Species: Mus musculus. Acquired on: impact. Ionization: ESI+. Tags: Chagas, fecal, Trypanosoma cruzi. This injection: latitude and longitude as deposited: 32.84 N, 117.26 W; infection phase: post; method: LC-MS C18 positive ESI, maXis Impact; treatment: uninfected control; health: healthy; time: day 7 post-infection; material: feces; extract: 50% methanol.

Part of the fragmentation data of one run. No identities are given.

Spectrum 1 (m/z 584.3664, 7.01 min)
S, over 30%	584.3661
M, 5 to 30%	548.3566, 548.8594, 131.0752, 549.3593
W, up to 5%	103.0807, 201.1020, 230.1205, 117.0961, 259.1413, 132.0776, 435.2563, 327.1811, 189.1179, 288.1623, 385.2230, 537.3457, 549.8580, 443.2580, 551.3412, 342.2111, 582.3785, 148.0122, 187.1518, 181.0848, 299.1413

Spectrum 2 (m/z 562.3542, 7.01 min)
S, over 30%	562.3527
M, 5 to 30%	526.3431, 526.8458, 131.0747, 527.3458
W, up to 5%	201.1032, 230.1208, 194.1113, 103.0801, 259.1411, 117.0968, 527.8438, 288.1600, 189.1175, 181.0827, 559.3306, 443.2674, 132.0775, 133.0867, 510.3220, 473.2864, 507.3077

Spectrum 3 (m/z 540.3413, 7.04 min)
S, over 30%	540.3408
M, 5 to 30%	504.3287, 504.8320, 131.0750, 505.3324
W, up to 5%	201.0996, 103.0804, 259.1412, 230.1215, 505.8359, 451.2729, 175.1386, 132.0798, 115.0800, 174.0959, 117.0969, 288.1639, 327.1784, 443.2688, 89.0616, 162.9122, 289.1396, 371.2574

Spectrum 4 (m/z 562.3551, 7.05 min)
S, over 30%	562.3533
M, 5 to 30%	526.3408, 526.8434, 131.0746, 527.3436
W, up to 5%	201.1021, 103.0818, 259.1428, 230.1223, 117.0967, 175.1370, 405.2076, 559.3159, 559.3698, 327.1780, 533.3406, 355.2666, 403.2297, 527.8527, 194.1100, 491.3041, 93.0754, 103.0441, 81.0371, 223.1299, 526.7824, 507.3199

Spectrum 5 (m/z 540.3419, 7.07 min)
S, over 30%	540.3411
M, 5 to 30%	504.3308, 504.8305
W, up to 5%	131.0751, 505.3344, 117.0958, 259.1392, 511.8399, 361.1884, 419.2347, 511.3327, 175.1331, 103.0813, 81.0375, 451.2753, 538.3547, 345.1913, 313.2021, 483.3140, 303.1441

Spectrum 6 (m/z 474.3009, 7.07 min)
S, over 30%	474.3001, 438.2902
M, 5 to 30%	438.7915, 131.0756, 439.2964
W, up to 5%	201.1018, 230.1212, 438.2379, 259.1378, 174.0927, 181.0834, 139.0269, 194.1077, 152.0363, 133.1051, 135.1217, 109.1085, 451.2689, 149.1019, 149.1360, 438.7439, 471.3173, 175.1466, 103.0823, 345.1776, 430.3064, 261.1566, 291.1534

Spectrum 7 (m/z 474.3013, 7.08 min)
S, over 30%	474.3012, 438.2906
M, 5 to 30%	438.7922, 201.1015, 439.2957, 230.1202, 131.0756
W, up to 5%	281.1456, 149.1015, 147.1224, 165.0969, 174.0947, 201.0127, 121.1052, 151.0802, 249.1053, 327.1754, 471.3419, 447.2930, 194.1092, 429.2809, 133.1069, 259.1401, 119.0906, 139.0282, 335.1929, 161.1373, 175.1100

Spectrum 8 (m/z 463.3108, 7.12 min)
S, over 30%	151.0810, 131.0749
M, 5 to 30%	191.1107, 152.0838, 461.2763, 451.2751, 177.0954, 460.3364, 403.2349
W, up to 5%	103.0815, 135.1225, 165.0975, 149.1030, 175.1209, 175.1520, 389.2517, 95.0919, 460.2894, 123.0863, 145.1079, 203.1794, 205.1268, 463.3149

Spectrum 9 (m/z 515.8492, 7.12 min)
S, over 30%	513.3558, 514.2617, 489.3287, 375.1985, 433.2417, 482.3198, 513.3185, 131.0746, 87.0513, 103.0426, 317.1642, 491.2912, 117.0960, 371.2464, 331.2089, 99.0852
M, 5 to 30%	482.2643, 376.2101, 445.2433, 230.1224, 495.3445

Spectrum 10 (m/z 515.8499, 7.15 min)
S, over 30%	513.3542, 489.3278, 513.3169, 514.2904, 313.2036, 482.3175, 103.0448, 375.2005
M, 5 to 30%	491.2801, 482.8253, 117.0952, 131.0739, 389.2591, 83.0896, 489.8265, 514.2564, 483.3396, 216.1002, 421.3061, 233.1790, 191.0653, 317.1592

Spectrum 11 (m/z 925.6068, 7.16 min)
S, over 30%	922.0103, 925.6086
M, 5 to 30%	923.0148, 924.0156

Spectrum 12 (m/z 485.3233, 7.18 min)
S, over 30%	483.3359, 389.2140, 149.1000, 482.3279, 482.2924, 447.2588, 123.0511, 117.0950, 95.0912, 431.3364, 99.0883
M, 5 to 30%	119.0949, 422.3329, 149.1368, 151.0770, 341.3019

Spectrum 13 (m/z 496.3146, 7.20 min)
S, over 30%	496.3158
M, 5 to 30%	467.3124
W, up to 5%	460.2988, 467.8134, 447.2566, 155.0152, 117.0957, 175.1362, 389.2164, 131.0765, 494.2990, 331.1777, 313.2021, 273.1692, 174.0801, 389.2537, 252.1296

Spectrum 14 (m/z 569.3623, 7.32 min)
S, over 30%	569.3610
W, up to 5%	533.3549, 165.0954, 540.3566, 117.0961, 131.0742, 175.1375, 540.8615, 535.3099, 533.8520, 361.1832, 419.2286, 233.1819, 303.1461, 313.2018, 255.1604, 477.2700, 362.1893, 142.9447, 541.3693, 157.1278, 371.2458, 115.0821, 103.0432, 147.0675, 505.3358

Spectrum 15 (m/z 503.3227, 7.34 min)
S, over 30%	503.3230, 467.3125
M, 5 to 30%	467.8126, 468.3121, 131.0753, 201.1009
W, up to 5%	122.0327, 103.0807, 501.3766, 501.3219, 230.1218, 117.0951, 447.2982, 327.1803, 461.2800, 181.0869, 389.2570, 288.1600, 429.2840, 468.8133, 403.2370, 192.0513, 477.3300, 500.3743

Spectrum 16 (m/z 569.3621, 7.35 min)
S, over 30%	569.3619
W, up to 5%	117.0956, 165.0956, 540.3608, 535.3146, 540.8585, 533.3559, 103.0442, 175.1364, 533.8557, 303.1460, 131.0750, 313.2009, 419.2231, 361.1887, 233.1772, 477.2597, 487.3293, 118.0997, 362.1888, 99.0844, 255.1594, 371.2464, 142.9451, 285.1391, 475.2491, 429.2852, 447.2998

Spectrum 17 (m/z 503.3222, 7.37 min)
S, over 30%	503.3212, 467.3094
M, 5 to 30%	467.8129, 468.3143, 131.0749, 501.3580
W, up to 5%	500.3813, 468.8172, 201.0994, 223.1315, 389.2580, 122.0341, 345.1892, 487.3195

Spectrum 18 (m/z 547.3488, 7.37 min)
S, over 30%	547.3476
W, up to 5%	518.3435, 103.0449, 511.3339, 523.3300, 433.2429, 117.0950, 505.3265, 184.0767, 511.8400, 375.1946, 131.0763, 115.0794, 491.2858, 313.2042, 175.1348, 545.3634, 236.0768, 487.3206, 487.2843, 541.3418, 317.1608, 518.8459, 245.1270, 524.3301, 216.1043, 519.3442, 331.2113

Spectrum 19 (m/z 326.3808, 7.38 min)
S, over 30%	326.3808
M, 5 to 30%	186.2254
W, up to 5%	187.2288, 184.2093, 95.0907, 81.0754, 306.2816, 109.1062

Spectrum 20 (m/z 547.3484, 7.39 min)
S, over 30%	547.3472
W, up to 5%	433.2408, 184.0778, 511.3358, 518.3494, 117.0967, 103.0439, 523.3333, 491.2830, 175.1395, 313.1935, 487.2815, 317.1606, 236.0775, 99.0859, 511.8333, 104.1135, 505.3120, 519.3505, 545.3660, 524.3393, 161.0854, 544.3692

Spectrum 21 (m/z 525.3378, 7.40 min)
S, over 30%	525.3344
M, 5 to 30%	184.0783
W, up to 5%	496.3306, 117.0954, 104.1120, 489.8253, 489.3261, 185.0811, 496.8374, 341.3043, 497.3358, 389.2140, 490.3301, 506.3594, 455.3289, 447.2567, 99.0858, 523.3301, 505.3115, 331.1743, 131.0763, 107.0917, 371.2375, 184.0415, 447.2929, 175.1353, 115.0818, 362.2440

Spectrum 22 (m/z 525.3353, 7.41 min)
S, over 30%	525.3343
M, 5 to 30%	184.0773
W, up to 5%	496.3352, 104.1120, 447.2574, 496.8303, 489.3299, 331.2112, 505.2953, 389.2119, 125.0065, 331.1788, 341.3062, 117.0608, 99.0849, 497.3448, 86.1023, 117.0995, 175.1363, 456.3388, 429.2476, 131.0535, 313.2000, 233.1737, 455.3283, 87.0492, 489.8284, 131.0745

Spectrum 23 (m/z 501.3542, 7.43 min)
S, over 30%	501.3550
M, 5 to 30%	467.3113, 499.3734, 467.8139
W, up to 5%	131.0736, 108.0910, 143.0897

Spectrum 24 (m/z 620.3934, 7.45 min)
S, over 30%	620.3937
M, 5 to 30%	584.3852, 131.0754, 584.8828, 585.3911
W, up to 5%	230.1205, 189.1136, 103.0793, 353.2022, 175.1384, 540.0010, 318.1203, 117.0964, 617.4026, 585.8977, 403.2312, 195.1230, 618.4177, 231.1163, 99.0853, 327.1801, 477.9962

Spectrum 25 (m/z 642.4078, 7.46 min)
S, over 30%	642.4067
M, 5 to 30%	606.3987, 131.0756, 606.8983, 469.3671, 607.4020, 165.0965
W, up to 5%	175.1375, 117.0950, 89.0674, 279.2337, 613.3933, 346.2722, 133.0852, 470.3616, 327.1830, 640.4171, 166.0965, 255.1604, 507.2878, 403.2314, 608.4147, 640.3776, 469.3063, 247.1603, 607.9040, 613.9160

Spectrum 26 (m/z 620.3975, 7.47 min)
S, over 30%	620.3935
M, 5 to 30%	584.3848, 584.8863, 131.0753, 585.3912
W, up to 5%	103.0802, 175.1376, 371.2134, 117.0981, 585.8967, 132.0792, 259.1429, 189.1169, 193.1195, 591.3816, 353.1975, 591.8915, 617.3962, 618.4307, 201.1060, 502.2731, 89.0634, 540.0118, 194.1155, 521.2761, 157.1300

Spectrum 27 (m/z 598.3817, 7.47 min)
S, over 30%	598.3815
M, 5 to 30%	562.3704, 131.0758, 562.8718, 563.3741
W, up to 5%	117.0961, 175.1357, 103.0802, 563.8700, 189.1163, 201.1010, 327.1844, 230.1225, 595.3451, 132.0803, 443.2574, 520.3216, 455.3357, 594.8544, 385.2217, 247.1544, 462.2732, 429.2722

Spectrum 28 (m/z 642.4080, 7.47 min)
S, over 30%	642.4064
M, 5 to 30%	606.3947, 131.0753, 117.0963
W, up to 5%	606.8970, 607.3967, 175.1381, 469.3687, 613.9064, 165.0939, 369.1719, 371.2435, 391.1967, 313.1990, 103.0471, 149.1384, 230.1213, 157.1262, 429.2798, 487.3239, 565.3226, 133.0888, 118.0933, 639.3870, 87.0504

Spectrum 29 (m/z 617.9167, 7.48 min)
S, over 30%	584.3851, 584.8857, 131.0751
M, 5 to 30%	117.0965, 233.1780, 175.1377, 585.3930, 615.3860, 614.3992, 591.3826, 585.8925, 327.1828, 103.0809, 259.1401, 592.4001, 195.0066, 405.2079, 616.3624, 191.0945

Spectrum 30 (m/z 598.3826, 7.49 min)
S, over 30%	598.3822
M, 5 to 30%	562.3725, 131.0749, 562.8727
W, up to 5%	563.3762, 117.0968, 175.1390, 569.3817, 233.1798, 361.1829, 303.1404, 569.8741, 313.1956, 142.9446, 81.0341, 103.0795, 570.3806, 201.1017, 429.2874, 457.3342, 487.3237, 327.1831, 189.1128, 385.2225, 99.0862

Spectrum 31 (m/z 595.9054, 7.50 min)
S, over 30%	562.3716, 562.8757, 117.0964, 175.1361
M, 5 to 30%	131.0760, 563.3747, 233.1769, 569.3803, 361.1858, 569.8850, 462.2737, 594.3431, 103.0465, 592.3959, 291.2175, 535.3073, 593.3380, 157.1240, 477.2678, 89.0649, 313.2037, 419.2213, 457.3283, 563.8754, 103.0778, 343.1740

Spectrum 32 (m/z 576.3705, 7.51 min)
S, over 30%	576.3693
M, 5 to 30%	540.3563, 540.8583, 131.0747
W, up to 5%	117.0972, 541.3610, 573.3640, 103.0802, 547.3629, 175.1376, 259.1425, 327.1793, 194.1126, 157.1279, 354.2331, 233.1799, 189.1168

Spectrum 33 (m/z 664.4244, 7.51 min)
S, over 30%	664.4222
W, up to 5%	117.0959, 175.1372, 131.0766, 628.3776, 233.1783, 551.3091, 661.4683, 635.4133, 313.2061, 377.1846, 493.2620, 628.9115, 435.2149, 447.3032, 609.3492, 103.0429, 389.2538, 662.4731, 636.4213, 319.1339, 133.0878, 118.0993, 662.3726

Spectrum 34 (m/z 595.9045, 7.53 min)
S, over 30%	117.0967, 562.3716, 175.1377, 569.3796, 593.3472, 562.8713, 569.8822, 233.1802, 361.1889
M, 5 to 30%	419.2249, 193.0684, 99.0851, 131.0759, 255.1588, 477.2669, 371.2456, 147.0676, 505.3387, 447.2914, 563.3960, 205.1137, 535.3115, 389.2574, 594.3509, 313.2060, 331.2121, 303.1439, 230.1207

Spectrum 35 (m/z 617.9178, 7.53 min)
S, over 30%	117.0963, 175.1380, 591.3942, 616.3405, 614.9128, 584.3834, 591.8968, 614.4104, 347.1730, 87.0501, 131.0732, 233.1805, 313.2030, 463.2539, 103.0459
M, 5 to 30%	521.2958, 163.1013, 579.3351, 405.2121, 389.2561, 289.1284, 584.8843, 331.2067, 255.1572, 592.4033, 487.3303, 157.1071, 147.0687

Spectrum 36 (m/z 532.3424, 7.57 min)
S, over 30%	532.3428, 496.3301
M, 5 to 30%	496.8330, 497.3365, 131.0756
W, up to 5%	461.2733, 117.0941, 497.8413, 403.2326, 331.2161, 313.2052, 529.3349, 327.1829

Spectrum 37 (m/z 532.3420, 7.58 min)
S, over 30%	532.3428, 496.3311
M, 5 to 30%	496.8334, 497.3333, 131.0755
W, up to 5%	497.8376, 117.0961, 403.2307, 175.1351, 345.1887, 103.0819, 389.2520, 467.3065, 530.3315, 385.2213

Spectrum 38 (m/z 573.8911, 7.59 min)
S, over 30%	117.0938, 276.0654, 547.3675, 375.1991, 103.0443, 433.2413, 491.2865, 233.1797, 175.1366, 549.3289, 547.8676, 157.1273, 434.2468, 389.2530, 317.1554, 99.0865, 550.3259, 429.2902, 115.0794, 253.2211, 313.1995, 540.8546, 235.2084, 540.3597
M, 5 to 30%	447.2917, 226.0812, 371.2449, 161.0845

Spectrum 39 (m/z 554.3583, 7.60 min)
S, over 30%	554.3555
M, 5 to 30%	117.0974
W, up to 5%	525.3492, 518.3461, 525.8461, 131.0759, 526.3622, 108.0897, 175.1359, 505.2990, 87.0485, 389.2158, 429.2825, 103.0427, 115.0782, 157.1281, 519.3520, 447.2461, 313.2052, 255.1612, 273.1307, 145.0951, 518.8505, 487.3261

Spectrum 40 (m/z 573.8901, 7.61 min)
S, over 30%	117.0967, 547.3666, 103.0445, 175.1373, 547.8682, 375.2032, 549.3242, 115.0810, 433.2458, 571.3959, 313.1998, 87.0504, 157.1274, 371.2429
M, 5 to 30%	276.0676, 317.1526, 157.1126, 491.2863, 217.1995, 540.3564, 131.0762, 233.1835, 235.2078, 548.3787, 186.1286, 331.2122, 447.2962, 109.1074

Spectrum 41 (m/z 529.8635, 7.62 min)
S, over 30%	496.3326, 131.0759, 496.8337
M, 5 to 30%	117.0942

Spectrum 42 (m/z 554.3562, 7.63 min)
S, over 30%	554.3550
M, 5 to 30%	525.3500
W, up to 5%	525.8537, 117.0965, 447.2542, 389.2208, 331.1768, 175.1355, 518.3469, 87.0507, 505.3034, 131.0724, 526.3548, 157.1112, 223.1145, 117.0568, 332.1784, 255.1586, 519.3410, 145.0874, 313.2079, 273.1299

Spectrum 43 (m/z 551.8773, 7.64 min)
S, over 30%	525.3485, 447.2547, 117.0944, 525.8511
M, 5 to 30%	87.0508, 175.1360, 389.2168, 505.2974, 331.1725, 518.3355, 550.3238, 526.3621, 548.3716, 313.2038, 117.0577, 389.2588, 273.1381, 518.8421, 448.2635, 519.3390

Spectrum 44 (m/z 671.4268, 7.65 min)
S, over 30%	671.4286
M, 5 to 30%	131.0744, 635.4173, 635.9212
W, up to 5%	636.4216, 117.0958, 175.1369, 667.8935, 189.1159, 669.4258, 103.0807, 636.9142, 279.2365, 371.2443

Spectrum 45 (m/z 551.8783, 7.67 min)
S, over 30%	525.3450, 117.0967, 525.8545, 505.3027, 175.1386, 331.1727, 371.2389, 313.2028, 131.0775
M, 5 to 30%	389.2507, 117.0599, 389.2162, 506.3234, 175.1005, 197.1210, 331.2089, 448.2916, 526.3575, 255.1553, 389.1878

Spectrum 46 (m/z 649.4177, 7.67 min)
S, over 30%	649.4157
M, 5 to 30%	613.4069, 131.0748, 613.9127, 614.4068
W, up to 5%	175.1383, 335.2578, 117.0958, 103.0809, 647.4393, 233.1780, 189.1125, 87.0493, 647.3737, 336.2578, 646.3824, 614.9076, 645.8790, 99.0864, 646.4921

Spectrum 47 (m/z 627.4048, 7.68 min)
S, over 30%	627.4034
M, 5 to 30%	591.3909, 131.0745, 591.8923, 592.3928
W, up to 5%	117.0946, 592.9027, 233.1800, 103.0792, 327.1799, 189.1188, 361.1899, 403.2253, 385.2225, 259.1458, 175.1370, 115.0811, 405.2512, 81.0371, 347.2129, 624.3385

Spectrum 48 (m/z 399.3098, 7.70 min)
S, over 30%	399.3097
M, 5 to 30%	337.2061
W, up to 5%	338.2079, 95.0904, 397.3113, 201.1675, 134.1101, 163.1515, 135.1206, 311.2932

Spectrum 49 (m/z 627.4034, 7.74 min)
S, over 30%	627.4026
W, up to 5%	117.0962, 175.1363, 103.0439, 477.2696, 598.4048, 535.3130, 598.9003, 419.2291, 593.3582, 361.1859, 313.2003, 233.1772, 317.1796, 335.1931, 389.2503, 591.3907, 331.2109, 157.1286, 131.0751, 591.8964, 255.1600, 429.2832, 599.4087, 303.1443, 273.1687, 115.0816, 108.0921

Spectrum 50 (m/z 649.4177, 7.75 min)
S, over 30%	649.4161
W, up to 5%	335.2576, 117.0959, 175.1360, 347.1717, 620.4109, 157.1070, 313.1997, 233.1779, 620.9131, 463.2566, 579.3392, 405.2122, 637.3796, 103.0443, 521.2988, 255.1581, 389.2568, 186.1279, 646.4712, 336.2579, 331.2139, 429.2822, 99.0844, 371.2367, 638.3810, 291.2185, 133.0899

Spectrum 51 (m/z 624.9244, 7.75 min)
S, over 30%	117.0961, 622.0289, 175.1376, 419.2272, 598.3995, 535.3126, 233.1799, 157.1086, 593.3579, 103.0446, 623.0336, 313.2005, 361.1866
M, 5 to 30%	621.4147, 157.1254, 598.9073, 108.0916, 131.0740, 99.0864, 389.2550, 477.2702, 186.1309, 591.3901, 87.0495, 115.0802, 540.0090, 621.9254, 255.1594
